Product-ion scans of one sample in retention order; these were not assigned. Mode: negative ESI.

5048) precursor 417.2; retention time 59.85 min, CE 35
# major, 10-100%
353.3, 371.1, 373.3, 382.0, 399.2
# minor, 0-10%
143.2, 321.1, 329.4, 330.9, 343.2, 348.9, 359.1, 372.1, 380.4

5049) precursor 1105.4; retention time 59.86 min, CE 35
# major, 10-100%
1019.0, 1087.0, 1093.0

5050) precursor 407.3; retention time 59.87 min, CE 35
# major, 10-100%
293.0, 311.0, 361.4, 371.4, 389.0
# minor, 0-10%
307.1, 311.9, 321.4, 335.2, 338.9, 343.4, 370.0, 372.3, 379.3, 390.0

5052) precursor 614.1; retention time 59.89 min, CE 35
# major, 10-100%
316.1, 468.2, 485.8, 554.4, 558.7, 567.8, 569.0, 570.0, 585.9, 595.5, 604.1, 605.3
# minor, 0-10%
476.8, 491.9, 499.6, 529.3, 555.6, 577.9, 597.0

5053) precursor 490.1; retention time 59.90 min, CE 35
# major, 10-100%
454.4
# minor, 0-10%
443.2, 444.2, 446.2, 452.3, 453.7, 471.8

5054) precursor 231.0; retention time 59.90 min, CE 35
# major, 10-100%
184.8, 186.9, 194.3, 194.9, 212.4, 213.2, 215.0, 231.2
# minor, 0-10%
91.1, 131.2, 159.1, 170.2, 192.7, 203.0, 210.9, 216.2

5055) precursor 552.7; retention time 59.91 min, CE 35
# major, 10-100%
203.9, 221.8, 454.6, 456.3, 481.2, 506.2, 507.1, 514.3, 515.9, 534.0, 534.8
# minor, 0-10%
201.9, 219.7, 272.8, 282.0, 348.3, 410.4, 411.8, 438.8, 443.5, 451.1, 455.5, 457.5, 459.0, 465.1, 471.2, 477.9, 489.5, 491.6, 530.0, 536.1

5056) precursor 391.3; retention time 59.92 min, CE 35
# major, 10-100%
327.4, 345.3, 356.2, 372.8, 373.5
# minor, 0-10%
136.8, 157.0, 164.8, 247.2, 273.5, 277.3, 306.3, 315.1, 329.7, 333.2, 347.5, 348.9, 353.1, 354.3, 355.4, 357.1, 376.5

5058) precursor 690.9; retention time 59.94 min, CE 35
# major, 10-100%
305.2, 477.0, 524.0, 568.8, 594.9, 605.2, 607.4, 622.9, 627.2, 630.8, 640.5, 644.8, 646.5, 654.7, 656.4, 659.1, 663.3, 667.4, 673.1
# minor, 0-10%
649.3, 690.8

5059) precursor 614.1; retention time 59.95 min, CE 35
# major, 10-100%
511.1, 523.4, 529.8, 567.5, 571.2, 578.1, 595.6, 605.8
# minor, 0-10%
489.0, 516.3, 521.5, 524.1, 525.1, 541.8, 557.1, 557.9, 596.8

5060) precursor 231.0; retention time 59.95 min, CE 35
# major, 10-100%
83.2, 169.1, 184.2, 185.1, 213.2
# minor, 0-10%
107.0, 114.1, 125.1, 129.2, 144.8, 151.2, 162.5, 170.5, 182.9, 187.0, 187.7, 192.9, 195.1, 199.2, 212.1

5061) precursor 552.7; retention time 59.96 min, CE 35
# major, 10-100%
201.7, 204.0, 221.8, 456.2, 457.4, 506.3, 515.8, 520.3, 535.0
# minor, 0-10%
219.7, 399.4, 469.0, 474.1, 478.1, 484.8, 494.8, 499.0, 504.7, 508.1, 514.0, 517.3, 525.9, 534.1, 537.3

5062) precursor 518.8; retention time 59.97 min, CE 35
# major, 10-100%
422.8, 456.2, 471.9, 473.1, 474.7, 482.3, 483.3, 497.0, 501.3
# minor, 0-10%
216.3, 297.1, 361.0, 393.4, 411.2, 423.4, 431.0, 432.2, 451.1, 454.8, 458.4, 470.2, 489.8, 498.4, 500.5, 519.0

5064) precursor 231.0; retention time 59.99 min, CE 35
# major, 10-100%
171.1, 181.1, 184.9, 186.7, 195.3, 210.7, 213.1
# minor, 0-10%
113.0, 158.8, 173.2, 186.0, 188.2, 194.4, 215.2

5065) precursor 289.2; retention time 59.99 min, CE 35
# major, 10-100%
271.2

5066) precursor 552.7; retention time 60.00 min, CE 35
# major, 10-100%
203.9, 221.9, 329.7, 456.2, 457.3, 472.1, 516.3, 534.1, 534.9, 535.5
# minor, 0-10%
222.8, 265.2, 311.2, 323.0, 454.2, 467.1, 505.4, 506.1, 507.4, 510.1, 514.4, 515.4, 538.0

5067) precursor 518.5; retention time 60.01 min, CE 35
# major, 10-100%
448.7, 451.3, 455.2, 471.9, 480.3, 482.2, 483.4, 499.6, 500.7, 501.8, 509.1
# minor, 0-10%
257.9, 388.2, 444.6, 457.2, 459.7, 475.0, 511.3

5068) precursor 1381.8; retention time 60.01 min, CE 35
# major, 10-100%
1325.1

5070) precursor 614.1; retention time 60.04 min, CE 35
# major, 10-100%
323.6, 425.2, 463.1, 508.0, 510.1, 511.3, 517.4, 518.3, 545.5, 551.4, 568.2, 570.0, 574.6, 577.7, 587.0, 590.5, 594.1, 596.7, 604.9, 613.9
# minor, 0-10%
281.2, 528.2, 529.9, 546.2, 578.3

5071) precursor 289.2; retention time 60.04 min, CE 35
# major, 10-100%
271.2

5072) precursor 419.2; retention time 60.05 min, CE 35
# major, 10-100%
355.3, 373.2, 375.2, 400.9
# minor, 0-10%
187.9, 241.3, 261.3, 262.9, 307.2, 330.0, 337.3, 359.5, 382.1, 401.6, 403.1, 414.9

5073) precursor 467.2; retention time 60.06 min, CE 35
# major, 10-100%
320.9, 338.1, 381.2, 389.2, 392.8, 407.1, 421.2, 423.7, 431.1, 446.9, 448.9, 449.7, 457.8
# minor, 0-10%
219.9, 365.6, 371.1, 377.9, 399.4, 405.3, 408.9, 443.2, 450.5, 461.0

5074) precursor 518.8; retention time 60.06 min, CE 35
# major, 10-100%
392.0, 423.4, 446.3, 455.3, 456.3, 472.8, 480.9, 482.1, 483.3
# minor, 0-10%
200.7, 284.9, 299.0, 405.1, 413.4, 422.4, 442.1, 447.2, 458.2, 461.8, 463.6, 472.1, 474.2, 475.2, 498.2, 500.9

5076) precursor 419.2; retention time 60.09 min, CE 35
# major, 10-100%
355.3, 373.3, 401.2
# minor, 0-10%
189.6, 267.3, 337.5, 345.0, 372.1, 384.1, 402.1, 409.6, 415.4

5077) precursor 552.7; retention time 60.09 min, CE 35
# major, 10-100%
219.8, 221.9, 456.4, 457.2, 458.6, 461.4, 482.1, 484.6, 505.9, 507.2, 509.7, 514.2, 515.7, 516.3, 529.5, 533.9, 535.2
# minor, 0-10%
203.9, 204.7, 292.3, 355.2, 386.5, 405.4, 414.0, 454.4, 455.3, 459.7, 464.5, 475.2, 489.0, 544.0

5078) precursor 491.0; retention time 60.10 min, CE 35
# major, 10-100%
381.1, 445.4, 454.3, 455.3
# minor, 0-10%
447.0, 472.9

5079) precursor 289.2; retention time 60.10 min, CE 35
# major, 10-100%
271.2

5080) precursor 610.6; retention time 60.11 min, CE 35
# major, 10-100%
284.4, 497.3, 514.1, 524.9, 526.2, 536.3, 541.9, 543.1, 563.8, 565.2, 571.5, 574.1, 579.4, 581.7, 592.0, 610.9
# minor, 0-10%
351.9, 473.1, 515.3, 519.0, 590.1, 591.1, 593.1, 600.7

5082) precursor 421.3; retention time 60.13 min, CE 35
# major, 10-100%
325.3, 336.6, 339.2, 340.7, 343.7, 355.2, 357.4, 374.8, 375.5, 378.9, 381.8, 386.1, 402.9
# minor, 0-10%
158.9, 211.1, 291.2, 331.3, 332.8, 350.3, 359.0, 360.0, 367.3, 376.8, 383.5, 385.4, 403.5, 404.2, 406.3

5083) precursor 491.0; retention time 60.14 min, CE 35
# major, 10-100%
445.4, 454.2, 455.3
# minor, 0-10%
381.1, 472.4, 473.1

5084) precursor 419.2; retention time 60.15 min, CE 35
# major, 10-100%
355.3, 373.2, 375.0, 384.2, 401.1, 402.1, 411.1
# minor, 0-10%
162.9, 231.1, 235.3, 329.3, 331.8, 335.0, 337.4, 382.8, 410.1, 411.7, 415.0

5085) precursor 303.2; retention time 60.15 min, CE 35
# major, 10-100%
285.2

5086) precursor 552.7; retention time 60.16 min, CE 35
# major, 10-100%
222.0, 456.2, 457.0, 506.5, 516.2, 534.1
# minor, 0-10%
204.0, 220.0, 363.6, 380.8, 485.1, 488.1, 507.3, 509.3, 524.4, 535.2

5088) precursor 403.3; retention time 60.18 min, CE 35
# major, 10-100%
307.1, 311.1, 339.4, 341.4, 357.0, 359.4, 367.0, 384.8, 385.5
# minor, 0-10%
151.0, 201.3, 231.0, 241.0, 259.3, 305.4, 309.4, 313.4, 317.5, 343.0, 361.3, 365.7, 381.3, 389.1, 389.9, 397.1

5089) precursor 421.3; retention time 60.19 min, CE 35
# major, 10-100%
231.1, 325.5, 339.2, 352.8, 357.3, 375.1, 376.0, 377.2, 379.4, 385.7, 403.3
# minor, 0-10%
159.0, 181.2, 217.0, 231.7, 235.0, 263.3, 270.7, 271.3, 287.1, 346.8, 364.8, 378.1, 384.4, 386.5, 401.3, 404.1, 412.0

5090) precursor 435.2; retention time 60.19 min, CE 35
# major, 10-100%
292.4, 339.2, 362.5, 371.6, 388.7, 389.7, 391.1, 397.9, 399.0, 407.4, 417.2, 426.9
# minor, 0-10%
144.9, 215.4, 253.1, 259.3, 285.4, 313.0, 321.4, 334.4, 340.0, 349.9, 353.7, 363.4, 370.9, 378.8, 392.4, 400.2, 405.2, 415.1, 418.1

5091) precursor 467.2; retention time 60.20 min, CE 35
# major, 10-100%
330.7, 371.2, 407.0, 409.2, 413.4, 420.7, 423.1, 423.7, 430.3, 431.2, 432.0, 436.8, 438.4, 449.1, 465.0
# minor, 0-10%
267.3, 311.2, 323.3, 326.3, 355.8, 384.3, 392.9, 404.3, 429.2, 439.9, 450.1, 451.2, 466.9

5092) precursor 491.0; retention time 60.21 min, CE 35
# major, 10-100%
444.5, 445.5, 454.2, 455.3
# minor, 0-10%
381.1, 409.1, 452.1, 472.7

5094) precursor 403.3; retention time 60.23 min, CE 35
# major, 10-100%
339.3, 357.3, 385.1
# minor, 0-10%
243.4, 247.2, 255.2, 257.3, 275.1, 335.0, 356.1, 359.1, 365.3, 367.0

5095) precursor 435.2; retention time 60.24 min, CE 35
# major, 10-100%
257.2, 277.0, 346.3, 361.5, 369.4, 371.1, 389.2, 391.1, 398.1, 400.2, 407.2, 414.9, 416.5, 417.8
# minor, 0-10%
167.2, 215.1, 223.9, 261.5, 266.8, 275.2, 288.9, 312.9, 335.3, 353.5, 372.1, 376.7, 387.4, 397.3, 399.1, 429.3

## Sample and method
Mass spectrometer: LTQ-FT (Thermo Fisher Scientific)
Sample: a blank or control run
Study: LC-MS analysis of parsley
